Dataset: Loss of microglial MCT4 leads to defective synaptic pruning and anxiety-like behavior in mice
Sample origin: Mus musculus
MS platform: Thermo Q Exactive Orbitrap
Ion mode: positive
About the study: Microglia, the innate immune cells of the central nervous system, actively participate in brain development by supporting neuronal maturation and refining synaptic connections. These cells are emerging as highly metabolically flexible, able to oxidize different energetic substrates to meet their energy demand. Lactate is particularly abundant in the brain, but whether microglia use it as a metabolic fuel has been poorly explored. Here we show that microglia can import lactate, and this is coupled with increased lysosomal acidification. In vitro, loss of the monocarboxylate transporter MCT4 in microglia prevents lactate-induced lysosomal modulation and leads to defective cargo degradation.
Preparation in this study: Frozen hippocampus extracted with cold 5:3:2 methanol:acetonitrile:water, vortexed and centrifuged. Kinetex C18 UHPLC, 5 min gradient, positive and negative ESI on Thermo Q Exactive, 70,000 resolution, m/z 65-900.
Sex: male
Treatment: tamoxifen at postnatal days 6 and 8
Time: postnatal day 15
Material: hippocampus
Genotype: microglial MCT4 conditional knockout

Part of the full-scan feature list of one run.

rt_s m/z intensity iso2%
57 456.994 5.3e4 -
57 280.962 3.7e4 -
57 100.024 3.6e4 -
57 121.966 7.7e4 -
57 221.015 6.0e4 -
57 245.161 5.6e4 -
57 240.012 3.9e4 -
58 307.044 1.5e5 -
58 174.535 9.0e4 -
58 369.013 7.9e4 -
58 177.980 5.0e4 -
58 216.019 4.5e4 -
58 168.017 1.6e5 -
58 107.529 4.8e4 -
58 137.096 3.8e4 -
59 241.155 2.3e5 -
59 85.076 1.4e5 -
59 182.977 8.6e4 -
59 191.521 4.3e4 -
59 113.000 4.2e4 -
59 322.077 3.8e5 -
59 344.059 1.7e5 -
59 204.980 5.7e4 -
59 85.028 5.6e4 -
59 252.990 5.2e4 -
59 264.990 4.2e4 -
59 209.015 1.1e5 -
59 201.029 1.1e5 -
60 81.015 5.8e4 -
60 123.117 3.8e4 -
60 115.964 2.4e5 -
60 176.038 1.7e5 -
60 110.016 1.7e5 -
60 118.968 6.8e4 -
60 89.060 4.6e4 -
60 393.018 4.5e4 -
60 176.066 4.2e4 -
60 151.950 3.9e4 -
60 184.990 3.6e4 -
60 113.960 1.2e5 -
